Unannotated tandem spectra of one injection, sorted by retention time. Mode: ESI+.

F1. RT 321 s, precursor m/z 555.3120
<pre>
81.0335/55;
223.9694/60;
260.9628/55;
270.7552/53;
274.1150/65;
322.6608/63;
333.2040/106;
351.0179/60;
426.2590/55;
477.2927/81;
492.0009/80;
528.5852/56;
541.3773/58;
555.3131/1000
</pre>

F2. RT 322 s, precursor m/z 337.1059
<pre>
195.1026/199;
195.9943/118;
223.0695/100;
234.0072/103;
251.9207/107;
257.0847/107;
268.9578/122;
301.9279/118;
313.2029/140;
316.6604/125;
326.0959/133;
328.1746/133;
330.1855/111;
337.1064/1000
</pre>

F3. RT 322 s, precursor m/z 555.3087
<pre>
115.0751/157;
145.1029/130;
164.0375/145;
223.1229/101;
291.2274/98;
333.2119/115;
347.1066/95;
361.1035/118;
388.0430/98;
389.9005/121;
497.3284/166;
504.1250/98;
529.9927/98;
555.3124/1000
</pre>

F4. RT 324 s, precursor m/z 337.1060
<pre>
117.9971/62;
152.1702/143;
217.0617/65;
228.9642/100;
251.0237/67;
271.1230/89;
274.0102/108;
275.8550/86;
292.9901/78;
308.8920/89;
309.1020/65;
316.0142/78;
335.1495/89;
337.1068/1000
</pre>

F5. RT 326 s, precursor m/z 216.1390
<pre>
95.0853/40;
107.0848/41;
109.1014/50;
132.0770/50;
135.0646/46;
150.9478/50;
156.0891/55;
165.0061/47;
172.0750/44;
188.1362/60;
192.9975/63;
198.1292/65;
201.0097/44;
216.1411/1000
</pre>

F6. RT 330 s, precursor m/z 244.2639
<pre>
85.0993/80;
85.1151/98;
178.9713/61;
179.0807/92;
181.9287/92;
184.9900/104;
207.0483/61;
208.0450/89;
209.0336/61;
214.9420/64;
240.8743/83;
241.1727/52;
242.0127/104;
244.2678/1000
</pre>

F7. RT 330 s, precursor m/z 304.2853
<pre>
118.0858/92;
122.0810/196;
159.9307/78;
211.9871/89;
240.9977/118;
241.0703/81;
253.0946/107;
256.0088/188;
257.0161/81;
258.2687/81;
260.9626/148;
267.2914/118;
291.9847/133;
304.2810/1000
</pre>

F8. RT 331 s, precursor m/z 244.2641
<pre>
187.0387/110;
189.0149/92;
192.9872/102;
195.9790/67;
209.0122/81;
213.0217/159;
220.9830/71;
221.0096/60;
229.1509/57;
244.2657/1000
</pre>

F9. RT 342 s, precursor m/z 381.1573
<pre>
211.0903/199;
225.1017/251;
239.1208/155;
240.1292/181;
261.1282/199;
271.1112/159;
272.1491/133;
286.1380/199;
287.1384/177;
293.1367/797;
294.1183/148;
299.1415/1000;
300.1497/373;
358.0461/166
</pre>

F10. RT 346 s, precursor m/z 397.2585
<pre>
84.9264/108;
101.0605/153;
149.0604/336;
163.1115/336;
203.1460/147;
219.1738/467;
220.1505/114;
267.1201/1000;
268.1148/108;
285.1317/914;
286.1331/133;
323.1863/142;
341.1474/108;
341.1988/383
</pre>

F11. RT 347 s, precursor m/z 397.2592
<pre>
149.0620/464;
163.1111/313;
203.1492/111;
219.1747/245;
248.0005/134;
267.1237/798;
268.1200/182;
269.1293/108;
285.1328/1000;
286.1311/111;
287.1392/185;
323.1825/308;
341.1958/444;
359.2321/108
</pre>

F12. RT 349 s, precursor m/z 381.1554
<pre>
97.0293/130;
227.1210/235;
239.1071/124;
253.1351/265;
263.1308/241;
269.1307/399;
270.1213/119;
284.1350/513;
299.1392/1000;
300.1478/331;
363.1467/720;
364.1470/127;
372.1464/243;
372.6544/182
</pre>

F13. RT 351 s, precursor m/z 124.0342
<pre>
99.9518/389;
102.9704/1000
</pre>

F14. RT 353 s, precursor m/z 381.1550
<pre>
85.0261/138;
131.0345/172;
159.0263/218;
195.8999/123;
226.1026/132;
227.1161/156;
239.1211/141;
240.1252/172;
263.1272/156;
285.1278/172;
293.1436/1000;
299.1404/834;
300.1458/251;
372.1344/123
</pre>

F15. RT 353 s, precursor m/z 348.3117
<pre>
88.0781/54;
162.1116/58;
174.0582/54;
183.9773/56;
233.9699/54;
256.2696/168;
272.2873/53;
299.9933/60;
300.2934/172;
302.2174/56;
318.0813/60;
330.3002/84;
339.3825/81;
348.3118/1000
</pre>

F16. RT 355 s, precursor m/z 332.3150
<pre>
149.0577/76;
162.9015/34;
171.0124/37;
231.1242/31;
248.1679/61;
263.0023/37;
270.2792/192;
272.2812/45;
274.0829/31;
284.9393/37;
289.9864/33;
297.9692/44;
318.9753/31;
332.3181/1000
</pre>

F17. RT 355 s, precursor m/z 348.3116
<pre>
99.9865/47;
130.0864/47;
151.1115/49;
159.0245/49;
176.1124/128;
186.9970/60;
243.1473/64;
256.2654/240;
277.0117/56;
289.1816/51;
300.2930/208;
320.1565/83;
333.2157/51;
348.3125/1000
</pre>

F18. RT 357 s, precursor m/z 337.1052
<pre>
133.1037/76;
135.0016/99;
145.1062/85;
181.0260/105;
190.1388/76;
235.9819/85;
248.9504/76;
251.0602/73;
294.8804/88;
314.9833/73;
315.0062/114;
325.0156/129;
335.2183/178;
337.1063/1000
</pre>

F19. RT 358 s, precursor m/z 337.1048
<pre>
163.0012/91;
171.1261/212;
174.0598/101;
187.0706/125;
239.9850/154;
263.0079/192;
265.1371/216;
275.9902/91;
279.0122/154;
284.0589/144;
311.1463/101;
332.9731/111;
335.1479/192;
337.1053/1000
</pre>

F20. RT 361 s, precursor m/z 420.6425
<pre>
135.0000/103;
241.1339/177;
287.1408/566;
288.1442/96;
299.1401/1000;
301.0887/244;
319.0965/113;
325.0888/135;
342.1489/121;
343.0919/451;
355.0641/143;
361.1122/158;
400.1152/101;
409.1322/273
</pre>

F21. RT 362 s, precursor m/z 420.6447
<pre>
239.0469/124;
271.1388/127;
287.1427/443;
299.1414/1000;
300.1441/198;
319.0930/291;
331.2149/139;
343.0975/328;
355.1075/180;
359.1377/155;
361.1106/303;
400.1262/149;
401.3501/136;
409.1360/393
</pre>

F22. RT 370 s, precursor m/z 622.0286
<pre>
104.1062/52;
227.9254/61;
285.9523/100;
287.9565/68;
289.9445/68;
291.9415/64;
310.9854/46;
415.9673/76;
455.9965/52;
460.0281/54;
475.9980/49;
505.0061/77;
540.0106/130;
622.0281/1000
</pre>

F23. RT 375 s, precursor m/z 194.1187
<pre>
115.0567/91;
133.8521/54;
135.0457/213;
149.0186/100;
149.0925/100;
152.9733/109;
164.9874/100;
184.1052/199;
185.0313/91;
194.1201/1000
</pre>

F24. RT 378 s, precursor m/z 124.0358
<pre>
80.0492/667;
84.9605/1000;
101.9922/538;
115.9379/615
</pre>

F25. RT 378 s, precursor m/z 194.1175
<pre>
100.9904/59;
113.9361/76;
133.9248/80;
135.0436/318;
136.9359/90;
148.0321/111;
150.0335/80;
166.0173/145;
171.0091/104;
175.1564/93;
178.0129/83;
185.0098/97;
194.1196/1000
</pre>

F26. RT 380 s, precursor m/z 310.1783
<pre>
124.1114/69;
149.1156/78;
179.0480/116;
189.0424/139;
207.0119/58;
236.1609/75;
244.2247/78;
245.9548/72;
250.9050/61;
259.0266/89;
262.9838/80;
270.9958/61;
294.9854/66;
310.1790/1000
</pre>

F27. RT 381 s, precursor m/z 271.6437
<pre>
104.1064/551;
124.0142/469;
184.0773/510;
191.0440/673;
206.0759/490;
228.9764/490;
231.9975/633;
240.1026/673;
254.2475/592;
255.1634/490;
258.0100/612;
258.0428/510;
262.8447/1000;
263.1401/571
</pre>

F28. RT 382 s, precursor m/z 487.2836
<pre>
86.1004/130;
104.1086/1000;
146.9811/92;
184.0763/163;
259.9786/102;
285.2449/260;
325.1360/92;
421.1618/130;
430.5051/97;
431.2175/931;
432.2189/237;
462.3094/92;
470.8861/99;
487.2853/900
</pre>

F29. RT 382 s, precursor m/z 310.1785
<pre>
131.0794/76;
153.0078/57;
156.8881/60;
197.1542/65;
207.0963/60;
226.1495/138;
239.0491/65;
242.2008/60;
250.8248/60;
264.8914/60;
268.3114/109;
288.6911/55;
295.2339/99;
310.1806/1000
</pre>

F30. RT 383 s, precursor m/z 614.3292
<pre>
122.0634/132;
140.0727/182;
170.0820/116;
188.0920/825;
206.1030/325;
311.2599/582;
312.2628/305;
530.2474/77;
530.2931/366;
531.2970/202;
532.0623/80;
578.3121/323;
596.3140/280;
614.3346/1000
</pre>

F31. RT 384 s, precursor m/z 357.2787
<pre>
121.1000/73;
133.1010/93;
135.1162/104;
147.1149/77;
159.1214/99;
161.1387/77;
195.1387/76;
201.1675/74;
221.1506/127;
261.1868/74;
278.0585/73;
314.1508/73;
339.2854/104;
357.2764/1000
</pre>

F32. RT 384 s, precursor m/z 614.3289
<pre>
188.0909/533;
206.0994/239;
220.0329/112;
294.0733/147;
311.2590/546;
312.2595/191;
430.0872/89;
512.2741/89;
530.2878/292;
560.2989/141;
578.3145/174;
596.3195/340;
597.3249/129;
614.3247/1000
</pre>

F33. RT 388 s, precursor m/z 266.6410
<pre>
86.0953/134;
104.1019/167;
118.9200/134;
135.0848/138;
149.0569/121;
150.0363/134;
185.0852/172;
190.9221/146;
201.9913/146;
210.9717/117;
228.9785/130;
240.1007/1000;
245.0927/205;
251.1868/113
</pre>

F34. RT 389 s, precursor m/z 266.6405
<pre>
81.0314/215;
104.1130/274;
106.1140/304;
110.9757/259;
118.9236/422;
125.0002/296;
164.0801/378;
165.0331/215;
180.9527/237;
184.0757/400;
220.0295/363;
222.0928/215;
240.0960/1000;
241.0976/304
</pre>

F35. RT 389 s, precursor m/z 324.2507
<pre>
99.9846/73;
154.9357/55;
161.1271/53;
166.9423/48;
214.9411/48;
216.8632/55;
260.1243/60;
276.1458/90;
277.8373/60;
278.9887/65;
287.9682/88;
311.9742/78;
316.6682/75;
324.2484/1000
</pre>

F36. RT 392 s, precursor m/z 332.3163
<pre>
122.0831/122;
149.0416/72;
149.0615/144;
151.0108/75;
172.1261/84;
233.0325/78;
263.2178/88;
273.1101/72;
277.0046/81;
283.0481/69;
284.3049/72;
319.6742/97;
330.2979/116;
332.3203/1000
</pre>

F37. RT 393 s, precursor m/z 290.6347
<pre>
86.9752/470;
88.0796/348;
136.9341/1000;
138.9279/712;
154.9390/439;
190.9633/606;
192.9532/333;
199.8472/333;
209.0977/364;
210.9679/803;
211.0847/364;
228.9810/833;
241.1021/500;
256.1205/379
</pre>

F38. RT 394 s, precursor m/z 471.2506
<pre>
184.0770/216;
195.0037/250;
210.9716/284;
308.9456/140;
311.2587/583;
364.9719/144;
413.1968/246;
429.1818/242;
431.2158/1000;
432.1908/159;
432.2251/261;
441.2334/148;
447.1828/549;
471.2515/837
</pre>

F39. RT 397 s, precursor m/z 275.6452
<pre>
83.0849/231;
86.1020/238;
97.1049/208;
112.9931/269;
184.0712/315;
203.0430/208;
210.9296/261;
240.0969/1000;
255.9465/246;
258.0902/215;
265.1121/215;
267.1453/215;
274.0208/323;
274.1127/238
</pre>

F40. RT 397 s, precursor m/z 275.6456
<pre>
81.0703/276;
86.0979/308;
93.0723/410;
111.0819/308;
167.0293/282;
172.9544/224;
184.0758/532;
188.9259/378;
214.9387/449;
232.9544/282;
238.0693/212;
240.0979/1000;
256.0088/359;
274.1325/231
</pre>

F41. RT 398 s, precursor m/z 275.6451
<pre>
104.1059/423;
125.0021/409;
147.0429/208;
184.0705/503;
199.9398/275;
214.9107/221;
214.9437/477;
240.0998/1000;
255.9975/665;
257.0057/242;
263.1625/269;
266.1212/235;
267.1498/208;
274.1385/208
</pre>

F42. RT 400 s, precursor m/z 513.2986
<pre>
104.1075/599;
140.0701/83;
146.9812/133;
184.0722/81;
304.9495/41;
311.1883/67;
311.2594/86;
358.6712/47;
457.2311/684;
458.2395/105;
465.1912/41;
476.3087/69;
477.3090/42;
513.2976/1000
</pre>

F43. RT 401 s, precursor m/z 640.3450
<pre>
104.1056/211;
122.0603/153;
134.0590/160;
188.0892/582;
189.0952/188;
337.2737/1000;
338.2837/204;
538.2864/185;
556.3004/693;
557.3112/220;
568.2930/195;
604.3162/294;
622.3352/431;
640.3544/658
</pre>

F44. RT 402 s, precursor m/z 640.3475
<pre>
104.1073/371;
134.0608/177;
188.0934/793;
206.1042/228;
324.2531/310;
337.2703/858;
338.3011/521;
356.9655/190;
538.3009/168;
556.3016/259;
557.2949/177;
604.3405/216;
622.3322/513;
640.3417/1000
</pre>

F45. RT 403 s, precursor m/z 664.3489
<pre>
104.1078/188;
140.0674/245;
188.0896/351;
302.2137/197;
361.2804/827;
457.2349/216;
562.3040/188;
565.6004/284;
580.3115/341;
628.3332/428;
646.3383/365;
647.3250/207;
662.3269/221;
664.3516/1000
</pre>

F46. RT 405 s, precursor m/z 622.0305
<pre>
95.0862/62;
165.0927/91;
203.1860/59;
245.9392/75;
269.2246/124;
317.0681/80;
335.0802/62;
361.2721/293;
362.2833/98;
441.2471/137;
540.0035/101;
603.2946/53;
604.2949/53;
622.0266/1000
</pre>

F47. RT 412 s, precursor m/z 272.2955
<pre>
109.0942/24;
136.9270/52;
151.0411/59;
157.0126/46;
172.9448/37;
223.9604/59;
228.9665/50;
229.0789/43;
230.9607/50;
236.1446/83;
237.1689/52;
263.0030/94;
272.2982/1000
</pre>

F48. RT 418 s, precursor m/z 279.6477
<pre>
81.0732/211;
104.1078/550;
118.9225/169;
123.1206/136;
124.9990/235;
136.9296/351;
164.2018/140;
167.0469/177;
180.9573/213;
184.0731/1000;
198.9704/259;
216.9789/259;
228.9806/150;
240.0974/378
</pre>

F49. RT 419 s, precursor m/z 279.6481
<pre>
96.0641/193;
104.1099/343;
112.9890/197;
130.9998/193;
140.1449/193;
149.0104/202;
167.0247/207;
172.9540/408;
184.0731/1000;
206.0906/169;
216.9774/258;
228.9803/465;
240.1005/188;
254.9911/244
</pre>

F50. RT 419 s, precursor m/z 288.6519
<pre>
104.1112/311;
112.9872/270;
118.9202/581;
136.9329/642;
149.0719/250;
154.9390/1000;
184.0652/372;
190.9597/466;
213.2415/243;
228.9762/392;
240.0695/250;
240.0953/446;
255.9985/365;
256.1316/331
</pre>

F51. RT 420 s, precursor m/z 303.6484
<pre>
104.1071/383;
124.9969/533;
131.0008/358;
154.9368/458;
167.0472/283;
181.0101/317;
184.0722/1000;
186.0802/267;
192.0373/242;
198.9584/242;
226.8001/242;
240.1011/267;
287.3307/242;
295.1448/250
</pre>

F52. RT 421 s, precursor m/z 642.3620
<pre>
104.1094/40;
121.1042/37;
135.1169/37;
152.0726/43;
188.0938/193;
220.0380/79;
286.0697/70;
304.0794/137;
339.2909/1000;
340.2926/206;
341.2905/40;
606.3422/88;
624.3483/115;
642.3618/497
</pre>

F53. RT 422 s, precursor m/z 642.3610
<pre>
220.0366/59;
265.2479/64;
266.2576/39;
268.0540/51;
286.0686/82;
304.0818/185;
305.0807/47;
339.2404/52;
339.2897/1000;
340.2883/168;
558.3112/54;
606.3277/78;
624.3547/107;
642.3596/526
</pre>

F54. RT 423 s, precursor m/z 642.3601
<pre>
104.1071/99;
135.1146/51;
184.0737/45;
286.0735/118;
304.0798/128;
339.2885/1000;
340.2937/172;
473.1968/52;
518.3198/54;
558.3226/69;
573.9422/55;
606.3503/43;
624.3489/99;
642.3616/433
</pre>

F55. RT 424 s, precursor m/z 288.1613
<pre>
104.1046/165;
124.9982/281;
131.0014/168;
154.9429/168;
180.9606/358;
184.0728/674;
185.0768/189;
190.9613/277;
240.0999/726;
276.7785/168;
277.1535/1000;
278.1301/211;
286.1561/186;
288.1609/193
</pre>

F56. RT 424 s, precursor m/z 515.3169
<pre>
86.0952/135;
104.1051/156;
140.0678/68;
146.9818/401;
184.0755/321;
198.9673/62;
240.0989/68;
313.2726/683;
314.2733/89;
449.2018/151;
459.2488/406;
467.2082/92;
496.3344/102;
515.3154/1000
</pre>

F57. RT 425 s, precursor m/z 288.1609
<pre>
88.0389/540;
125.0017/195;
136.9297/257;
149.0189/146;
154.9405/297;
172.9509/467;
184.0738/723;
190.9652/163;
216.9808/254;
240.1010/1000;
268.1456/157;
269.1251/245;
277.1543/711;
286.1623/303
</pre>

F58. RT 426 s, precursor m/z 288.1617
<pre>
88.0394/728;
104.1080/225;
136.9341/216;
154.9435/652;
172.9547/216;
184.0751/493;
190.9590/230;
210.9662/286;
228.9781/268;
240.1017/761;
246.9902/488;
268.1514/742;
277.1558/1000;
286.1569/366
</pre>

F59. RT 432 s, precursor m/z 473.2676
<pre>
95.0858/68;
172.9541/135;
215.9903/109;
229.9852/74;
248.0208/78;
313.2733/242;
314.2799/74;
353.2652/84;
365.9785/80;
415.2181/105;
433.2328/1000;
442.7469/156;
443.2490/88;
473.2682/337
</pre>

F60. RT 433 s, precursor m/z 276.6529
<pre>
83.0832/547;
86.0979/842;
104.1094/368;
107.0788/284;
130.9994/358;
154.9430/442;
163.0258/295;
178.0438/379;
184.0725/1000;
195.1334/305;
212.9422/358;
214.9478/537;
240.0975/295;
273.0261/368
</pre>

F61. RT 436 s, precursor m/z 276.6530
<pre>
95.0853/248;
104.1058/1000;
112.9922/442;
130.9991/425;
150.0396/319;
154.9458/345;
167.0457/221;
184.0748/682;
191.1998/327;
212.9932/319;
247.0056/230;
255.9978/248;
268.1480/372;
274.0207/389
</pre>

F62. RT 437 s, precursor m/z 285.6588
<pre>
83.0847/207;
104.1053/215;
124.9998/223;
130.9890/298;
148.1150/463;
154.9400/397;
168.0280/240;
184.0717/785;
208.0040/264;
212.9825/231;
224.1071/380;
242.1508/298;
277.1178/240;
277.1555/1000
</pre>

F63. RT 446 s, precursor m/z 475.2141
<pre>
109.1026/48;
124.0143/47;
136.9344/43;
176.1103/56;
190.9620/65;
194.9570/41;
210.9709/48;
228.9753/68;
308.2946/131;
308.9504/51;
339.2259/87;
339.2907/1000;
457.2085/39;
475.2136/331
</pre>

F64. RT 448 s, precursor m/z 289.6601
<pre>
95.0744/367;
98.1045/367;
135.0772/428;
152.9470/418;
167.0292/367;
184.0744/888;
188.9255/398;
199.9384/408;
240.0909/1000;
256.0116/684;
257.0050/500;
270.9701/490;
271.3327/439;
281.1607/990
</pre>

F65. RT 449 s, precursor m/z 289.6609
<pre>
83.0836/258;
86.0993/307;
104.1096/284;
121.1019/236;
167.0346/333;
184.0697/835;
196.9346/244;
209.9324/231;
224.1043/271;
240.1015/1000;
256.0031/844;
265.2494/271;
270.9740/262;
280.1374/436
</pre>

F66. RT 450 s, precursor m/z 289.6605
<pre>
95.0846/197;
104.1051/161;
118.9193/131;
125.0000/131;
184.0723/410;
199.9371/216;
240.1003/1000;
242.1138/144;
256.0150/239;
258.0184/144;
259.0097/171;
265.2580/128;
272.9910/144;
274.0121/354
</pre>

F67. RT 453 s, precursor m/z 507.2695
<pre>
125.0010/44;
176.9910/63;
184.0724/477;
195.0042/106;
224.9869/31;
313.2751/194;
314.2814/53;
327.2848/37;
365.3085/80;
366.3090/36;
491.9221/33;
504.3213/50;
505.2392/40;
507.2707/1000
</pre>

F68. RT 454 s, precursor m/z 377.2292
<pre>
82.0597/66;
124.9971/120;
152.1102/68;
184.0714/695;
254.1945/86;
265.0320/64;
278.8346/64;
287.9607/75;
293.8281/68;
313.2719/143;
325.2308/73;
350.1916/84;
364.1086/61;
377.2268/1000
</pre>

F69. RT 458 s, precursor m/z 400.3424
<pre>
85.0269/220;
85.0985/16;
86.0329/37;
122.0689/16;
184.0775/40;
264.2683/19;
272.2635/16;
306.0943/15;
317.1096/19;
334.2863/16;
341.2650/92;
342.2579/16;
346.1548/21;
400.3446/1000
</pre>

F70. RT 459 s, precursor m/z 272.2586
<pre>
90.0604/85;
118.9216/155;
125.0287/70;
136.9270/76;
154.9379/89;
162.9530/95;
172.9507/161;
190.9602/158;
194.9755/70;
229.9810/70;
244.2627/218;
245.2525/76;
252.1396/206;
272.2600/1000
</pre>

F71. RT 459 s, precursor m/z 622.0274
<pre>
243.1552/41;
245.9376/106;
247.9353/98;
331.9670/43;
335.9982/48;
349.2674/39;
349.9653/51;
354.2075/40;
475.9978/54;
485.0071/48;
493.2357/51;
539.9997/81;
620.3660/64;
622.0319/1000
</pre>

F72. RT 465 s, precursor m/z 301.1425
<pre>
95.0871/69;
173.1344/74;
192.0690/67;
225.0440/80;
226.2551/67;
254.2352/69;
274.9037/88;
275.0610/65;
281.2560/67;
282.2262/78;
282.2423/80;
284.2548/74;
288.0849/76;
301.1418/1000
</pre>

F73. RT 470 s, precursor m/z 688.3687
<pre>
166.0501/903;
184.0743/380;
196.0630/388;
214.0724/884;
215.0724/209;
232.0851/512;
341.3063/860;
342.3151/512;
419.1831/291;
604.3232/527;
634.3062/252;
652.3442/523;
670.3614/1000;
688.3705/562
</pre>

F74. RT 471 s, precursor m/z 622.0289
<pre>
184.0738/118;
210.0444/42;
245.9356/52;
316.9554/41;
341.2975/47;
375.2282/40;
391.9682/44;
397.8477/40;
415.9739/42;
424.9601/53;
540.0062/60;
619.2665/40;
619.3467/44;
622.0292/1000
</pre>

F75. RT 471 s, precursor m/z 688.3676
<pre>
120.0449/182;
150.0543/171;
166.0501/454;
170.0830/218;
196.0602/350;
214.0716/1000;
232.0851/622;
341.3086/604;
604.3276/679;
634.3594/168;
652.3531/275;
670.3608/654;
671.3550/179;
688.3680/554
</pre>

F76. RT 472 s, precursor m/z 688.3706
<pre>
164.0385/244;
166.0498/760;
170.0813/378;
196.0603/383;
214.0759/908;
232.0828/728;
250.1034/272;
341.3033/1000;
342.3055/581;
634.3311/387;
652.3344/341;
670.3543/553;
671.3652/286;
688.3749/673
</pre>

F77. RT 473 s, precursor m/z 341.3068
<pre>
119.0903/155;
120.0654/98;
126.0254/119;
229.0765/128;
257.2702/83;
258.0126/101;
260.0103/116;
294.2128/107;
317.1234/110;
324.9434/83;
332.1155/98;
339.2504/83;
339.2947/143;
341.3048/1000
</pre>

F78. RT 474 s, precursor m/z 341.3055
<pre>
82.0728/57;
85.1022/98;
101.0609/43;
174.1190/47;
184.0757/107;
224.1690/40;
246.9411/45;
265.2637/48;
267.2747/40;
283.8278/52;
285.2785/41;
303.1808/59;
339.2920/112;
341.3091/1000
</pre>

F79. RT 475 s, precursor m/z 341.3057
<pre>
119.0884/93;
131.0516/123;
184.0740/265;
190.9570/90;
254.0271/112;
264.2716/146;
283.0757/86;
290.0787/127;
297.2871/90;
310.1374/131;
313.0613/90;
328.6977/108;
339.2718/198;
341.3064/1000
</pre>

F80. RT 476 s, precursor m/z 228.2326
<pre>
95.0875/692;
128.9492/744;
133.0772/615;
143.9580/590;
145.9550/692;
169.0749/897;
181.9535/692;
186.0216/487;
189.9538/872;
197.9700/1000;
204.0171/564;
204.9742/564;
205.0109/564;
213.1458/666
</pre>

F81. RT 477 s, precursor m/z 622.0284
<pre>
104.1065/130;
184.0711/68;
210.9192/64;
283.0220/74;
331.9595/131;
341.3091/84;
461.2593/56;
475.9982/53;
491.8069/56;
540.0140/77;
580.0364/61;
587.3195/65;
619.3589/53;
622.0305/1000
</pre>

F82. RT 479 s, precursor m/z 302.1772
<pre>
88.0408/1000;
136.9318/416;
162.9456/221;
180.9613/270;
210.9624/217;
228.9781/345;
240.0979/367;
246.9900/314;
282.1534/226;
283.1373/248;
291.1707/712;
292.1392/221;
297.9887/186;
299.6739/217
</pre>

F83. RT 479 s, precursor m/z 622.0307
<pre>
216.1259/56;
283.0138/64;
329.9583/74;
337.1021/50;
341.3030/81;
351.9634/49;
393.9684/98;
407.3986/49;
455.9680/67;
461.2666/70;
477.9836/62;
478.2391/49;
573.2568/59;
622.0278/1000
</pre>

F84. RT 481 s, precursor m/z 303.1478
<pre>
88.0385/1000;
118.9199/241;
136.9314/519;
154.9420/596;
172.9525/364;
184.0759/194;
190.9628/169;
210.9679/213;
228.9823/162;
240.0985/236;
246.9897/248;
283.1390/263;
292.1442/446;
299.6714/139
</pre>

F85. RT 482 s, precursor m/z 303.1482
<pre>
88.0387/481;
106.0510/298;
118.9205/430;
136.9304/1000;
154.9437/833;
172.9526/954;
190.9637/771;
210.9680/578;
228.9789/659;
246.9881/650;
270.1479/481;
279.1550/661;
291.1686/231;
292.1405/548
</pre>

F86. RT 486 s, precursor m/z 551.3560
<pre>
120.9683/14;
142.0612/15;
156.0773/13;
207.9931/20;
331.1684/15;
341.3116/20;
367.3170/23;
461.2668/60;
462.2583/14;
465.2514/25;
548.1913/11;
548.2963/145;
549.3031/56;
551.3563/1000
</pre>

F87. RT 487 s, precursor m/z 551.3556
<pre>
184.0715/61;
195.0094/37;
207.9988/69;
271.1526/24;
341.3008/55;
443.2494/35;
461.2634/45;
489.2939/38;
497.6556/25;
525.3693/21;
548.2974/152;
548.3959/34;
549.3047/82;
551.3561/1000
</pre>

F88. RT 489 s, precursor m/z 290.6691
<pre>
107.0633/846;
153.0011/590;
161.1711/615;
162.9439/744;
178.0505/846;
184.0753/872;
193.1963/975;
196.9336/744;
210.9713/615;
242.0666/795;
273.0052/744;
277.3405/923;
281.7622/1000;
289.1656/693
</pre>

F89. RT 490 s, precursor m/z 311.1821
<pre>
95.0869/306;
125.0037/396;
136.9310/278;
161.0664/340;
184.0831/535;
214.9428/306;
234.9792/306;
240.1017/826;
255.9986/389;
256.0213/340;
273.0052/375;
274.0204/382;
291.1673/1000;
299.6708/500
</pre>

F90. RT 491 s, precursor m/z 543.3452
<pre>
86.0950/100;
104.1067/507;
146.9823/54;
180.9585/32;
184.0730/69;
216.9809/30;
341.3073/172;
487.2799/688;
488.2854/113;
506.3587/98;
513.8109/30;
514.3091/32;
524.3690/33;
543.3469/1000
</pre>

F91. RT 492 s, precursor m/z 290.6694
<pre>
85.0965/587;
104.1060/1000;
118.9157/848;
131.0041/696;
163.0186/739;
171.0024/609;
180.9555/609;
198.9565/609;
216.9653/609;
225.0220/739;
229.9871/674;
237.9823/652;
240.0295/609;
282.1704/696
</pre>

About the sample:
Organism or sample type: Mus musculus
Instrument: maXis
Preparation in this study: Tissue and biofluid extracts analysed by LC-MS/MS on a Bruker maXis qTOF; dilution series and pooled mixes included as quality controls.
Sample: treatment: poly I:C, Streptococcus; material: fetal intestine
Project: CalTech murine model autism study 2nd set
